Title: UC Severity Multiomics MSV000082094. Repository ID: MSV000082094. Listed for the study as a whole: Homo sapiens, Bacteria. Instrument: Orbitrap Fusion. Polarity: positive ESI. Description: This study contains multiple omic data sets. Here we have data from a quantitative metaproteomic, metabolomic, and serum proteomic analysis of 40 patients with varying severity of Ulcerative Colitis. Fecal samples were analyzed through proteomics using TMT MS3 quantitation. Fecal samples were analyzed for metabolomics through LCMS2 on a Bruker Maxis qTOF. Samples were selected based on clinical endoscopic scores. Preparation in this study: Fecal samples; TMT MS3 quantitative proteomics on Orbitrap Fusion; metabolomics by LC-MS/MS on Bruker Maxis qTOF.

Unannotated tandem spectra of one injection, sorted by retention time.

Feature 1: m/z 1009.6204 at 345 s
#mass|height
175.110|6
180.104|8
315.172|17
393.189|6
471.299|6
597.374|7
617.339|10
619.339|100
620.353|38
621.340|9

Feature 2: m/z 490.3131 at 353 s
#mass|height
134.058|7
160.039|12
160.082|7
178.048|43
181.099|7
196.061|100
197.068|17
372.253|8
472.308|44
473.312|7

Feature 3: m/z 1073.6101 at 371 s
#mass|height
526.309|12
527.323|5
528.323|6
548.295|100
549.303|33
550.304|10

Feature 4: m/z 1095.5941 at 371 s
#mass|height
305.190|7
313.150|5
327.164|4
336.161|5
548.309|4
570.285|100
571.284|28
572.272|6
573.346|13
744.386|5

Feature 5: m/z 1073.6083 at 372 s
#mass|height
265.102|4
297.161|4
526.324|9
527.328|11
548.300|100
549.303|39
550.305|6
551.366|4
571.274|6
573.314|5

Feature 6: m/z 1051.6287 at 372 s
#mass|height
309.256|8
355.261|9
509.303|8
524.321|5
526.317|100
527.322|36
528.313|6
529.319|6
548.296|14
568.981|5

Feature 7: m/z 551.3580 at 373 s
#mass|height
134.094|6
136.112|31
137.115|10
180.101|100
181.107|12
259.177|15
260.186|6
426.281|8
548.300|6
549.303|10

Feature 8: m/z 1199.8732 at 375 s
#mass|height
415.279|100
416.285|22
417.285|5
433.288|18
434.290|5
807.575|78
808.578|50
809.582|11
810.571|5

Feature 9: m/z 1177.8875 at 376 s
#mass|height
357.277|100
358.280|28
375.286|53
376.291|13
393.299|8
767.581|6
785.590|68
786.592|34
787.597|9

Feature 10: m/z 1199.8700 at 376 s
#mass|height
415.279|100
416.283|27
417.283|7
433.290|18
807.575|92
808.576|46
809.589|9

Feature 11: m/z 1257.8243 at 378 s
#mass|height
390.053|5
471.216|7
473.235|100
474.238|26
475.232|26
476.236|10
865.527|17
866.533|16
867.547|11
868.530|5

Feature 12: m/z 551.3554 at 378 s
#mass|height
126.088|5
136.112|25
180.101|100
181.103|10
259.180|9
260.179|5
426.277|6

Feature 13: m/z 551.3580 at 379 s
#mass|height
136.110|23
180.101|100
181.105|11
259.178|13

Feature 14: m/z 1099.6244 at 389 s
#mass|height
313.262|5
510.319|5
572.294|100
573.293|40
574.297|9

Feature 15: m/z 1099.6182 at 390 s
#mass|height
95.050|6
372.259|5
492.315|9
528.309|6
567.256|6
572.290|100
573.292|35
573.398|7
574.300|8
1099.629|14

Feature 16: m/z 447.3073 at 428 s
#mass|height
121.098|8
147.116|18
159.118|8
161.131|19
173.129|13
175.150|7
185.130|9
255.210|100
256.211|15
273.223|47

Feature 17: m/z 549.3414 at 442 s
#mass|height
180.102|18
257.166|100
258.166|17

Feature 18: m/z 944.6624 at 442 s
#mass|height
273.221|14
332.180|5
415.312|10
416.329|6
433.328|100
434.329|40
435.320|7
494.332|9
512.335|9
513.331|8

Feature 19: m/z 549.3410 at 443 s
#mass|height
180.100|17
257.162|100
258.164|28

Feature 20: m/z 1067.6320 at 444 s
#mass|height
362.216|4
556.298|100
557.297|19
558.305|12
1067.628|13

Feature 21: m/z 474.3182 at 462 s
#mass|height
116.047|4
132.045|5
151.055|4
153.041|18
160.038|22
178.048|58
196.058|100
197.063|12
224.090|4
241.113|5

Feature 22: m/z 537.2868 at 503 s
#mass|height
137.099|7
167.094|7
193.077|7
223.093|7
279.123|8
325.266|7
509.290|41
510.280|7
522.268|11
537.282|100

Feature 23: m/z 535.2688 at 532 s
#mass|height
109.101|6
123.034|6
179.060|6
181.087|6
193.080|7
223.093|6
279.116|11
463.277|5
476.248|9
535.264|100

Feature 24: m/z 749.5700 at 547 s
#mass|height
167.104|10
181.077|11
184.073|30
191.132|11
253.102|11
267.119|9
275.200|10
357.276|100
358.281|25
479.190|9

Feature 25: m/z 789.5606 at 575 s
#mass|height
184.072|44
185.078|9
193.082|12
193.115|9
195.095|13
253.108|13
305.165|12
357.277|14
397.190|9
789.554|100

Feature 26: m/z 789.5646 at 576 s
#mass|height
115.077|6
184.071|33
197.084|7
209.076|6
211.094|7
237.111|5
325.161|7
357.272|7
358.274|7
789.561|100

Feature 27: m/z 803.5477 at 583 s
#mass|height
137.058|9
171.008|8
184.069|11
195.102|7
197.076|8
209.075|8
301.137|14
413.266|100
414.266|35
415.273|8

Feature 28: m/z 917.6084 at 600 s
#mass|height
415.166|100
471.228|72
472.238|32
527.292|100
528.295|30
563.231|33
581.234|46
619.288|26
637.292|38
693.357|28

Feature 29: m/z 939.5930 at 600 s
#mass|height
164.073|4
237.106|5
415.166|8
528.290|5
529.321|7
583.247|6
638.294|7
750.427|11
936.551|5
939.584|100

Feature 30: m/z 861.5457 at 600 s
#mass|height
415.168|100
416.172|20
471.230|64
472.227|16
527.288|62
563.219|29
581.236|31
582.238|18
619.286|18
637.304|17

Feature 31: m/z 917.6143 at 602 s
#mass|height
415.172|100
416.176|26
471.234|95
472.245|23
527.296|99
528.300|38
563.225|18
581.236|44
637.294|31
693.354|18

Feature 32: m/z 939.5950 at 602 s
#mass|height
415.161|4
471.228|5
472.237|7
527.284|7
528.297|7
582.249|4
694.356|5
695.377|4
750.429|5
939.592|100

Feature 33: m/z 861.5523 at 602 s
#mass|height
415.168|100
416.175|16
471.228|63
472.233|30
527.295|73
528.294|30
581.230|50
619.284|15
693.339|16
731.410|15

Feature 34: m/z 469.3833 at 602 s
#mass|height
111.078|9
123.039|10
161.102|9
193.084|10
209.077|23
223.092|11
253.105|9
267.120|9
467.202|10
469.383|100

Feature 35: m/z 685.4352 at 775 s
#mass|height
123.041|6
137.060|2
181.085|3
193.079|4
195.093|2
197.075|2
251.126|2
253.104|2
311.145|2
685.435|100

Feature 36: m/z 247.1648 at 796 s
#mass|height
106.046|5
107.061|13
124.087|100
125.093|7
148.090|33
149.087|4
163.090|4
165.114|11
